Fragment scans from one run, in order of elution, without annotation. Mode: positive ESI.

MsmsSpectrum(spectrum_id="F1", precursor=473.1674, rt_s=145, mz=[97.0626, 156.0987, 176.1211, 186.0849, 334.8925, 380.1513, 389.1495, 393.2101, 403.9818, 454.1006], intensity=[104, 104, 138, 98, 115, 141, 111, 1000, 111, 94])

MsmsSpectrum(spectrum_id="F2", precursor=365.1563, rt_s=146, mz=[363.1117, 363.1613, 365.1547], intensity=[26, 1000, 745])

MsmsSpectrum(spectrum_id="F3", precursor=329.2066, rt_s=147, mz=[89.0596, 90.0623, 133.0852, 134.0895, 177.1115, 178.1152, 221.1392, 239.1460, 283.1769, 327.2013], intensity=[938, 61, 924, 69, 368, 53, 93, 56, 84, 1000])

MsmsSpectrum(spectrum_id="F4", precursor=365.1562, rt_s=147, mz=[305.1587, 363.1626, 365.1570], intensity=[82, 1000, 357])

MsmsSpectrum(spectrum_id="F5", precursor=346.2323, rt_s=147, mz=[89.0594, 133.0851, 134.0886, 177.1116, 221.1385, 283.1747, 327.2010, 328.2048, 329.2051, 344.2278], intensity=[419, 392, 45, 175, 43, 45, 1000, 255, 38, 63])

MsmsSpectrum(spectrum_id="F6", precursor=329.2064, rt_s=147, mz=[89.0596, 90.0626, 133.0855, 134.0898, 177.1120, 178.1145, 221.1380, 239.1500, 283.1755, 327.2005], intensity=[887, 52, 1000, 108, 484, 50, 74, 52, 59, 931])

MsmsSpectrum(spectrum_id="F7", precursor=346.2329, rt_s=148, mz=[89.0592, 90.0632, 133.0852, 134.0879, 177.1121, 239.1479, 327.2009, 328.2043, 329.2057, 344.2256], intensity=[384, 32, 415, 40, 162, 32, 1000, 318, 35, 53])

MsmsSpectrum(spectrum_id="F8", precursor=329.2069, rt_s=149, mz=[89.0595, 90.0627, 133.0853, 134.0892, 177.1117, 178.1155, 221.1375, 239.1479, 283.1737, 327.2017], intensity=[897, 39, 951, 84, 419, 86, 110, 69, 53, 1000])

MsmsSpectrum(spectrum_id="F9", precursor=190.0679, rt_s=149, mz=[125.9854, 131.9586, 139.9760, 146.0395, 161.0635, 166.0503, 167.9774, 168.0525, 187.1310, 190.0675], intensity=[59, 68, 72, 77, 226, 77, 120, 147, 59, 1000])

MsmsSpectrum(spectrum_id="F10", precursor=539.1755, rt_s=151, mz=[87.0467, 153.0259, 262.8908, 275.0161, 419.2286, 437.2368, 537.1601, 537.2018, 537.2708, 539.1710], intensity=[84, 77, 75, 93, 163, 106, 106, 124, 81, 1000])

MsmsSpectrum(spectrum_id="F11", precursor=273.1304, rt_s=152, mz=[155.1071, 198.1066, 211.1551, 213.8396, 214.0405, 229.0994, 231.0241, 246.1456, 249.9580, 273.1304], intensity=[95, 81, 119, 76, 78, 97, 78, 81, 78, 1000])

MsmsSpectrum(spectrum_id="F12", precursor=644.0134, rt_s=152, mz=[316.9492, 317.1330, 328.0262, 344.8445, 415.1789, 530.9552, 564.3022, 587.6729, 641.0052, 644.0136], intensity=[123, 118, 95, 90, 90, 84, 101, 104, 216, 1000])

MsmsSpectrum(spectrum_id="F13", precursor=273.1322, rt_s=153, mz=[110.9313, 157.0893, 226.9911, 239.0526, 253.0390, 255.1110, 266.9602, 271.1591, 273.1306], intensity=[48, 69, 63, 85, 146, 50, 50, 45, 1000])

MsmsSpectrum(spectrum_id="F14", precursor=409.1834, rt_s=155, mz=[198.0327, 251.0876, 407.1140, 407.1897, 409.1824], intensity=[21, 22, 32, 1000, 712])

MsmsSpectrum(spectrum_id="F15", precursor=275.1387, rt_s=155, mz=[132.0824, 142.0638, 158.0533, 159.0889, 173.0157, 184.0756, 188.0768, 202.0906, 265.8941, 275.1365], intensity=[86, 97, 79, 121, 90, 148, 93, 376, 86, 1000])

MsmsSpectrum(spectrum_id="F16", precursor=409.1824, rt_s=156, mz=[349.1818, 407.1887, 409.1842], intensity=[75, 1000, 693])

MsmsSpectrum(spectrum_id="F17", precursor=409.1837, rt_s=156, mz=[349.1837, 407.1884, 409.1841], intensity=[68, 1000, 239])

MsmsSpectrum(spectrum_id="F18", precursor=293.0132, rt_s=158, mz=[99.1204, 122.0685, 134.0541, 143.0919, 173.1259, 196.0180, 198.0234, 246.1590, 276.1021, 293.0138], intensity=[39, 36, 36, 49, 35, 41, 54, 36, 45, 1000])

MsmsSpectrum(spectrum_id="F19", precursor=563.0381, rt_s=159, mz=[241.0865, 271.0282, 292.0790, 293.0137, 294.0117, 295.0138, 311.0208, 481.2646, 482.2592, 483.2709], intensity=[29, 45, 26, 1000, 110, 51, 62, 148, 37, 26])

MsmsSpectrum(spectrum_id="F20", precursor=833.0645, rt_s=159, mz=[293.0134, 294.0168, 295.0127, 311.0213, 563.0375, 564.0441, 565.0299], intensity=[1000, 151, 126, 60, 168, 36, 41])

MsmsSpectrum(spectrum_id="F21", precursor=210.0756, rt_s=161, mz=[108.0398, 115.1066, 136.0400, 136.0715, 146.0963, 164.0151, 173.0073, 192.0670, 193.0251, 210.0773], intensity=[70, 62, 466, 53, 45, 89, 43, 349, 45, 1000])

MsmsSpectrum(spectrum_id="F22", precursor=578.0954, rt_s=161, mz=[156.0073, 198.0210, 200.0819, 242.0918, 243.0970, 271.0323, 293.0148, 308.0683, 309.0714, 481.2451], intensity=[53, 99, 62, 84, 63, 147, 54, 1000, 244, 57])

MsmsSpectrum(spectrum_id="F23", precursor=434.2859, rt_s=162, mz=[89.0597, 133.0858, 177.1117, 221.1386, 265.1639, 327.2002, 415.2536, 416.2577, 417.2622, 432.2805], intensity=[399, 394, 180, 67, 28, 41, 1000, 214, 51, 324])

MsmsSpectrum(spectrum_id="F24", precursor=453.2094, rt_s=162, mz=[214.0875, 274.1026, 292.0702, 387.2263, 407.1916, 451.2146, 453.2100], intensity=[39, 26, 24, 22, 38, 1000, 693])

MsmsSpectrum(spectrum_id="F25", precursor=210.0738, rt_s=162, mz=[134.0119, 136.0365, 137.0412, 141.0183, 148.0217, 167.0907, 192.0676, 201.0706, 205.9725, 210.0751], intensity=[107, 393, 70, 60, 79, 70, 400, 86, 51, 1000])

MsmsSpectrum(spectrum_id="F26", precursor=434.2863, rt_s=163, mz=[89.0596, 133.0858, 177.1113, 221.1378, 327.2014, 371.2280, 415.2537, 416.2571, 417.2591, 432.2794], intensity=[371, 366, 196, 78, 36, 40, 1000, 217, 49, 343])

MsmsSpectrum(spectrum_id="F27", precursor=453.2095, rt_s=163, mz=[135.0122, 365.1502, 393.2121, 394.2206, 407.1870, 451.0924, 451.2138, 453.2099], intensity=[13, 14, 17, 17, 14, 20, 643, 1000])

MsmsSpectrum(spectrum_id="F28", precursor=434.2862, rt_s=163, mz=[89.0595, 133.0853, 177.1119, 221.1379, 327.2017, 371.2271, 415.2537, 416.2570, 417.2582, 432.2801], intensity=[277, 333, 191, 75, 32, 36, 1000, 216, 46, 341])

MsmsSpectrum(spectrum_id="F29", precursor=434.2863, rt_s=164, mz=[89.0597, 133.0855, 177.1118, 221.1383, 327.2007, 371.2274, 415.2535, 416.2569, 417.2603, 432.2807], intensity=[265, 345, 201, 65, 36, 32, 1000, 218, 59, 349])

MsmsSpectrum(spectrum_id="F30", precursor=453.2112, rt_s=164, mz=[393.2102, 394.2125, 451.2146, 453.2108], intensity=[130, 23, 1000, 192])

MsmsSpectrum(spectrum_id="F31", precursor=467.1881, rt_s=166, mz=[141.1047, 207.0522, 292.0689, 301.0764, 365.0742, 365.1534, 407.1891, 409.1949, 465.1934, 467.1900], intensity=[52, 151, 85, 64, 68, 70, 267, 83, 1000, 692])

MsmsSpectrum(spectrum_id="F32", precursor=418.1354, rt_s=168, mz=[89.0597, 154.0527, 167.9060, 179.1110, 191.0745, 260.1203, 261.1263, 262.1259, 293.1043, 418.1347], intensity=[133, 101, 110, 84, 92, 150, 382, 254, 124, 1000])

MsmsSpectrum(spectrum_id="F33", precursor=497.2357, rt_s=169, mz=[243.1279, 253.0518, 271.0121, 344.0750, 409.0333, 452.2280, 495.1310, 495.2416, 497.2351], intensity=[19, 24, 21, 18, 19, 19, 46, 890, 1000])

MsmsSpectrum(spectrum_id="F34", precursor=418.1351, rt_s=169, mz=[115.0420, 167.0689, 172.0286, 177.1170, 222.1576, 243.0934, 261.1180, 266.8515, 293.1180, 418.1310], intensity=[86, 157, 80, 120, 91, 129, 297, 83, 109, 1000])

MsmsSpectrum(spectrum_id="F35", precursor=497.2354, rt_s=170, mz=[243.1222, 349.1829, 437.2414, 451.2210, 495.2418, 497.2369], intensity=[20, 19, 20, 26, 947, 1000])

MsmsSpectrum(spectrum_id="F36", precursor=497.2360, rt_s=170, mz=[437.2348, 438.2383, 495.2412, 497.2365], intensity=[113, 26, 1000, 385])

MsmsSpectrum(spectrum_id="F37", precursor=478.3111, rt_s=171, mz=[89.0594, 133.0854, 177.1120, 221.1384, 265.1651, 459.2797, 460.2828, 461.2847, 476.3065, 478.3129], intensity=[285, 359, 184, 72, 54, 1000, 235, 54, 585, 32])

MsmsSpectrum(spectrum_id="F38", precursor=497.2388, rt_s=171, mz=[437.2375, 438.2403, 495.2406, 497.2401], intensity=[91, 28, 1000, 163])

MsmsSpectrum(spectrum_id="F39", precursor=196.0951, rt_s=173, mz=[89.0591, 108.0795, 133.0841, 136.0758, 154.9374, 196.0964], intensity=[116, 184, 70, 57, 59, 1000])

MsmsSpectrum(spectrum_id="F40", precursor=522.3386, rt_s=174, mz=[89.0593, 133.0853, 177.1124, 221.1386, 265.1635, 503.3064, 504.3094, 505.3141, 520.3322, 522.3377], intensity=[409, 402, 182, 72, 33, 1000, 215, 48, 953, 58])

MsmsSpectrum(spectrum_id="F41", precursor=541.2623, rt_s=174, mz=[315.0454, 451.2201, 496.2423, 539.2675, 541.2625], intensity=[13, 14, 15, 625, 1000])

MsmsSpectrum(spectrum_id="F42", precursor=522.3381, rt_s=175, mz=[89.0598, 133.0856, 177.1117, 221.1373, 265.1645, 503.3059, 504.3097, 505.3116, 520.3328, 522.3358], intensity=[289, 325, 158, 67, 35, 1000, 222, 44, 990, 46])

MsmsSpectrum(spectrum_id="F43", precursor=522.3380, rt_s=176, mz=[89.0594, 133.0855, 177.1113, 221.1380, 265.1628, 503.3058, 504.3095, 505.3099, 520.3325, 522.3381], intensity=[272, 349, 193, 62, 43, 996, 216, 48, 1000, 49])

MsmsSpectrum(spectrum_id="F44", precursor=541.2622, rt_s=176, mz=[481.2612, 482.2719, 539.2659, 541.2620], intensity=[90, 23, 1000, 410])

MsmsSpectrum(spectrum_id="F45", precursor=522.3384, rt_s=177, mz=[89.0597, 133.0856, 177.1119, 221.1376, 265.1646, 503.3059, 504.3095, 505.3109, 520.3324, 522.3375], intensity=[409, 454, 209, 70, 41, 1000, 207, 53, 972, 50])

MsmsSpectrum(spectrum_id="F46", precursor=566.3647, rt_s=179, mz=[89.0595, 133.0856, 177.1114, 221.1376, 265.1631, 547.3323, 548.3351, 549.3367, 564.3589, 566.3652], intensity=[213, 236, 126, 41, 25, 629, 162, 39, 1000, 51])

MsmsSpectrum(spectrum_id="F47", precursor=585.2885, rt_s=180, mz=[87.0473, 89.0617, 291.7133, 307.9599, 393.7411, 525.2856, 558.0091, 583.1938, 583.2923, 585.2872], intensity=[12, 13, 15, 16, 13, 17, 14, 13, 565, 1000])

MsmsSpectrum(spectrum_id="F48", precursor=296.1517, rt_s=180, mz=[145.0175, 163.0719, 165.0611, 185.0827, 243.9267, 249.1158, 250.1171, 294.1421, 294.1817, 296.1529], intensity=[62, 60, 55, 52, 50, 50, 83, 215, 78, 1000])

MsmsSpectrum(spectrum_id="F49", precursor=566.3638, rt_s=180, mz=[89.0596, 133.0856, 177.1118, 221.1375, 265.1646, 547.3323, 548.3351, 549.3374, 564.3588, 566.3649], intensity=[185, 227, 113, 37, 26, 607, 160, 37, 1000, 55])

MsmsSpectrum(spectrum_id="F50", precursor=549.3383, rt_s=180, mz=[89.0594, 133.0856, 177.1118, 221.1380, 265.1635, 309.1902, 353.2174, 503.3047, 547.3322, 549.3398], intensity=[628, 842, 518, 168, 78, 58, 52, 61, 1000, 71])

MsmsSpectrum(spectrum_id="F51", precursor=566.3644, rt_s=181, mz=[87.0439, 89.0596, 133.0858, 177.1117, 221.1371, 547.3329, 548.3354, 549.3342, 564.3586, 566.3664], intensity=[31, 292, 287, 132, 41, 666, 161, 44, 1000, 54])

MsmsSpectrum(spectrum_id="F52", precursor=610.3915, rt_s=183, mz=[87.0436, 89.0595, 133.0855, 177.1116, 221.1382, 591.3586, 592.3613, 593.3610, 608.3856, 610.3909], intensity=[23, 184, 227, 86, 27, 458, 134, 26, 1000, 78])

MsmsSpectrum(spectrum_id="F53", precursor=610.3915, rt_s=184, mz=[89.0595, 133.0856, 177.1116, 221.1375, 265.1638, 591.3589, 592.3630, 593.3655, 608.3858, 610.3913], intensity=[89, 118, 75, 33, 22, 451, 138, 34, 1000, 67])

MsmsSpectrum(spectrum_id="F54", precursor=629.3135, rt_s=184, mz=[275.1116, 315.1523, 569.3162, 627.3197, 629.3161], intensity=[22, 23, 63, 1000, 754])

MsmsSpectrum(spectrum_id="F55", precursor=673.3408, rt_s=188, mz=[149.1004, 231.0747, 613.3472, 614.3377, 671.2663, 671.3437, 673.3409], intensity=[23, 21, 49, 23, 41, 1000, 937])

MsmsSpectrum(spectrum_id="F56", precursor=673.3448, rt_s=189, mz=[613.3425, 614.3378, 671.3456, 673.3429], intensity=[78, 49, 1000, 325])

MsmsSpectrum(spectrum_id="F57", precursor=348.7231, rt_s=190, mz=[80.0548, 89.0595, 133.0855, 144.0768, 155.1004, 166.0909, 177.1124, 199.1261, 221.1382, 347.1679], intensity=[131, 1000, 700, 131, 188, 98, 420, 160, 135, 274])

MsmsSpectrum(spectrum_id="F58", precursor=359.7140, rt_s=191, mz=[89.0596, 133.0850, 144.0772, 166.0881, 177.1096, 188.1030, 210.1163, 232.1298, 351.1998, 351.7043], intensity=[1000, 694, 398, 332, 264, 537, 194, 165, 414, 184])

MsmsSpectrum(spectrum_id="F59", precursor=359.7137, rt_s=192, mz=[89.0598, 133.0856, 144.0769, 166.0905, 177.1118, 188.1034, 210.1180, 232.1295, 351.2008, 351.7066], intensity=[1000, 871, 738, 816, 410, 571, 522, 220, 719, 365])

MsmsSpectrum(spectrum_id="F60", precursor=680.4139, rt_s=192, mz=[87.0421, 89.0600, 133.0856, 177.1130, 221.1378, 265.1595, 309.1862, 441.2663, 635.3801, 680.4148], intensity=[154, 716, 1000, 603, 211, 115, 112, 153, 114, 471])

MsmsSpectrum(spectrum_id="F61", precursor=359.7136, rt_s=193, mz=[89.0601, 133.0867, 144.0774, 166.0897, 177.1137, 188.1013, 210.1196, 217.1037, 232.1298, 351.2016], intensity=[919, 1000, 325, 619, 257, 496, 231, 205, 412, 270])

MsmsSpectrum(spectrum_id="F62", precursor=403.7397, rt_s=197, mz=[89.0604, 133.0853, 144.0771, 177.1124, 188.1042, 210.1178, 221.1401, 232.1303, 384.2381, 395.2318], intensity=[1000, 658, 350, 585, 649, 277, 245, 319, 506, 534])

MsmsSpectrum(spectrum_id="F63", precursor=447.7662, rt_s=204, mz=[89.0590, 133.0858, 144.0786, 166.0891, 177.1125, 188.1017, 221.1390, 276.1541, 428.2618, 439.2511], intensity=[776, 1000, 342, 270, 600, 324, 297, 244, 257, 693])

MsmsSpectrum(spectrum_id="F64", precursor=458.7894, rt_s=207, mz=[89.0596, 133.0855, 155.0986, 166.0892, 177.1128, 188.1033, 221.1381, 243.1504, 450.2738, 457.2347], intensity=[690, 1000, 187, 208, 893, 191, 353, 152, 144, 317])

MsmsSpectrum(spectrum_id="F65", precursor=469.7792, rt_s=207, mz=[89.0600, 133.0858, 166.0899, 177.1112, 188.1028, 210.1177, 276.1573, 450.2768, 461.2678, 461.7663], intensity=[780, 1000, 344, 605, 296, 441, 277, 223, 878, 227])

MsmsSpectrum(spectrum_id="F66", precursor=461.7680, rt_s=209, mz=[80.0540, 89.0587, 133.0874, 166.0909, 177.1131, 188.1040, 210.1144, 221.1384, 243.1506, 461.7660], intensity=[147, 1000, 980, 330, 805, 309, 147, 122, 127, 114])

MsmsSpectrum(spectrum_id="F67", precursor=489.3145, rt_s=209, mz=[89.0593, 133.0845, 166.0876, 177.1140, 210.1172, 221.1384, 232.1264, 480.8074, 483.2816, 487.2422], intensity=[1000, 715, 255, 375, 630, 299, 422, 355, 675, 277])

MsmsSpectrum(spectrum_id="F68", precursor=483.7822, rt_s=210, mz=[89.0598, 133.0843, 155.1015, 166.0903, 177.1120, 188.1021, 210.1138, 221.1391, 232.1282, 243.1523], intensity=[1000, 957, 133, 183, 502, 312, 170, 268, 176, 188])

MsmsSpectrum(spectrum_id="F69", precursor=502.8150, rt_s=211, mz=[87.0475, 89.0596, 133.0854, 177.1111, 188.1033, 221.1389, 232.1225, 265.1674, 494.3002, 501.2590], intensity=[124, 999, 1000, 526, 213, 378, 117, 112, 105, 702])

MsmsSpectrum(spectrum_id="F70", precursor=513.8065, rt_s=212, mz=[89.0597, 133.0871, 177.1145, 210.1160, 232.1280, 254.1405, 276.1540, 505.2942, 505.7974, 513.8046], intensity=[1000, 953, 526, 551, 468, 354, 349, 845, 462, 532])

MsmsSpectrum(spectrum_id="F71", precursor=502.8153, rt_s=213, mz=[89.0596, 124.0808, 133.0858, 166.0899, 177.1123, 188.1055, 210.1157, 221.1404, 265.1651, 501.2652], intensity=[928, 184, 1000, 189, 721, 228, 161, 323, 162, 205])

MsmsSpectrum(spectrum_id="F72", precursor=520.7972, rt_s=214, mz=[87.0453, 89.0601, 133.0856, 147.0653, 173.0829, 177.1114, 199.1243, 509.8126, 510.2997, 512.2789], intensity=[171, 619, 1000, 192, 232, 686, 173, 184, 176, 216])

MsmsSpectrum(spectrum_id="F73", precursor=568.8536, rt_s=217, mz=[89.0597, 133.0856, 144.0771, 155.0993, 177.1116, 188.1025, 221.1409, 254.1412, 265.1676, 567.3011], intensity=[1000, 976, 182, 162, 308, 167, 365, 284, 195, 540])

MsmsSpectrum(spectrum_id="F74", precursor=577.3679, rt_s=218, mz=[89.0599, 133.0872, 166.0888, 177.1135, 188.1066, 221.1368, 568.8595, 569.3562, 571.3359, 571.8291], intensity=[697, 1000, 253, 409, 194, 205, 675, 470, 505, 267])

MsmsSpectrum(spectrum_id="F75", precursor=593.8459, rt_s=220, mz=[87.0451, 89.0591, 133.0846, 155.1003, 166.0902, 177.1114, 188.1014, 221.1385, 232.1304, 243.1528], intensity=[180, 1000, 784, 196, 267, 757, 179, 188, 159, 208])

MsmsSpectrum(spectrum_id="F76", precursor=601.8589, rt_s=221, mz=[87.0414, 89.0606, 133.0843, 177.1114, 254.1428, 591.3620, 593.3474, 593.8389, 599.3817, 601.8558], intensity=[191, 607, 979, 370, 198, 224, 527, 372, 418, 1000])

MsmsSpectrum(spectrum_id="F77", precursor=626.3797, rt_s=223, mz=[89.0589, 133.0853, 177.1120, 541.0064, 615.8615, 622.0347, 623.0305, 623.8710, 624.0343, 624.3763], intensity=[155, 273, 131, 68, 90, 85, 1000, 231, 295, 136])

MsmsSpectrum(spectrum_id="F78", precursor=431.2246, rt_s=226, mz=[80.0564, 89.0594, 124.0808, 133.0850, 155.0973, 168.1062, 175.0918, 177.1133, 277.1003, 431.2243], intensity=[58, 465, 108, 228, 71, 62, 43, 220, 44, 1000])

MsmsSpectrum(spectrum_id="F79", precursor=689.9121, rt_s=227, mz=[89.0595, 133.0870, 155.1031, 177.1113, 221.1393, 254.1409, 681.3915, 687.4310, 687.9374, 689.9133], intensity=[266, 500, 162, 374, 222, 142, 258, 746, 296, 1000])

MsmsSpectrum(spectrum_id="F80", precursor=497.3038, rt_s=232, mz=[89.0594, 102.0688, 124.0788, 133.0855, 144.0764, 146.0930, 166.0896, 177.1119, 215.1281, 221.1378], intensity=[1000, 173, 262, 997, 218, 222, 261, 684, 391, 320])

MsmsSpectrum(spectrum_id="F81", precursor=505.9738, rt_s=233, mz=[80.0547, 89.0590, 124.0806, 133.0853, 146.0941, 155.1001, 166.0858, 177.1122, 199.1236, 221.1413], intensity=[146, 869, 355, 1000, 246, 417, 140, 703, 147, 114])

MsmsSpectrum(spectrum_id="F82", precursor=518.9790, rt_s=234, mz=[89.0597, 102.0658, 124.0796, 133.0850, 155.0999, 166.0926, 177.1121, 199.1260, 221.1355, 243.1550], intensity=[853, 137, 256, 1000, 264, 119, 610, 301, 402, 153])

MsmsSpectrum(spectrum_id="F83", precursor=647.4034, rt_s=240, mz=[89.0581, 133.0817, 215.1270, 259.1525, 347.2030, 611.3572, 629.3702, 644.0114, 645.0099, 647.4064], intensity=[281, 70, 1000, 213, 74, 138, 197, 85, 82, 389])

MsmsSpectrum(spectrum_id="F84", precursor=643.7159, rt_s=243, mz=[102.0672, 133.0883, 166.0905, 177.1129, 199.1281, 210.1173, 215.1281, 221.1404, 276.1624, 638.3572], intensity=[284, 559, 309, 376, 299, 185, 1000, 376, 216, 259])

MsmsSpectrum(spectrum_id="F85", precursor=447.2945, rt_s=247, mz=[146.0946, 160.0754, 207.0622, 313.1497, 333.0904, 404.1380, 428.3236, 430.3278, 445.2493, 447.2896], intensity=[53, 61, 79, 72, 64, 50, 198, 114, 74, 1000])

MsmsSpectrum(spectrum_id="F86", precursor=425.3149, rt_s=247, mz=[88.0472, 115.0885, 162.1355, 175.1324, 193.1327, 225.0706, 229.1619, 305.1441, 373.2111, 405.7316], intensity=[548, 710, 629, 1000, 565, 565, 532, 532, 726, 790])

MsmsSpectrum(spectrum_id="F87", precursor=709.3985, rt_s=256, mz=[99.0415, 124.0800, 133.0850, 177.1169, 180.1028, 221.1474, 222.1441, 265.1386, 285.8261, 709.3997], intensity=[115, 224, 279, 99, 125, 91, 89, 104, 89, 1000])

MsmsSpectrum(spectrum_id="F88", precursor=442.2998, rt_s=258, mz=[133.0862, 143.1063, 144.1087, 177.1195, 392.7815, 393.9350, 425.2756, 426.2784, 440.2589, 442.3034], intensity=[33, 1000, 104, 35, 31, 31, 149, 87, 34, 183])

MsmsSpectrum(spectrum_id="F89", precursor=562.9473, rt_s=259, mz=[89.0599, 102.0670, 124.0804, 133.0848, 155.0999, 166.0921, 177.1123, 188.1075, 199.1228, 221.1405], intensity=[1000, 245, 294, 647, 277, 245, 569, 159, 239, 266])

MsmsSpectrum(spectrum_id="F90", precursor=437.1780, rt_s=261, mz=[131.0843, 157.1020, 175.1127, 176.1169, 185.1397, 235.1331, 302.2514, 333.1827, 377.1574, 437.1810], intensity=[100, 108, 172, 92, 82, 466, 78, 78, 280, 1000])

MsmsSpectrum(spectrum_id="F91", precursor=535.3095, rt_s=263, mz=[80.0547, 89.0591, 102.0681, 124.0813, 133.0854, 146.0941, 155.0991, 177.1118, 199.1287, 535.3101], intensity=[59, 87, 81, 110, 136, 63, 81, 93, 44, 1000])

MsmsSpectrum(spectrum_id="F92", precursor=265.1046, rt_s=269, mz=[95.0509, 123.1175, 155.9744, 168.9467, 185.0063, 224.1623, 249.9153, 265.1028], intensity=[115, 35, 35, 40, 64, 30, 49, 1000])

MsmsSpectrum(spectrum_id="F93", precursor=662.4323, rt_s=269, mz=[87.0450, 89.0595, 133.0836, 143.1059, 177.1109, 187.1293, 265.1635, 645.4006, 659.1893, 662.4360], intensity=[114, 220, 201, 1000, 129, 125, 112, 160, 114, 865])

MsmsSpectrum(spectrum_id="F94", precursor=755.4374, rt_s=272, mz=[89.0596, 115.0785, 133.0846, 143.1063, 155.1031, 185.7878, 265.1474, 287.1690, 729.9336, 755.4446], intensity=[148, 118, 219, 166, 103, 121, 121, 101, 103, 1000])

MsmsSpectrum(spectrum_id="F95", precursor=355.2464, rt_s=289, mz=[133.1002, 141.1654, 149.1267, 225.1112, 235.1274, 249.0459, 266.0352, 280.1364, 302.9132, 355.2475], intensity=[71, 38, 43, 41, 41, 46, 45, 58, 43, 1000])

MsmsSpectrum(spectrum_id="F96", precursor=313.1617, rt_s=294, mz=[120.0325, 136.0480, 137.1383, 147.9841, 195.0968, 209.1144, 238.1139, 260.0934, 266.1009, 313.1625], intensity=[79, 54, 75, 79, 64, 73, 77, 69, 75, 1000])

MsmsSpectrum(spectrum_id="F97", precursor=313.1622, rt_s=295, mz=[134.1056, 137.1372, 211.1310, 240.1166, 251.8828, 268.8616, 270.1179, 293.2477, 294.1664, 313.1646], intensity=[54, 63, 58, 56, 65, 56, 58, 75, 103, 1000])

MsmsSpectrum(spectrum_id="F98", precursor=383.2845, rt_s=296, mz=[171.1378, 172.1411, 365.2502, 366.2549], intensity=[1000, 107, 106, 24])

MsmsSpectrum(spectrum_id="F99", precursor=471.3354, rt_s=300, mz=[89.0595, 133.0847, 171.1379, 172.1414, 177.1132, 453.3071, 454.3046, 471.3340], intensity=[32, 33, 1000, 118, 22, 161, 45, 51])

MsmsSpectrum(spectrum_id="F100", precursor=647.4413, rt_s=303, mz=[89.0597, 133.0855, 171.1377, 172.1417, 177.1113, 629.4095, 630.4085, 647.4419], intensity=[87, 65, 1000, 91, 49, 123, 35, 204])

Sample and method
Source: Homo sapiens
Mass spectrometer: maXis impact HD
Method: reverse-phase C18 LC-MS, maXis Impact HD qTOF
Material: stool (fecal swab)
Extract: 90% ethanol-water
Dataset: American Gut Phase 1 - Metabolomics
Keywords: human, stool, fecal, metabolome
MassIVE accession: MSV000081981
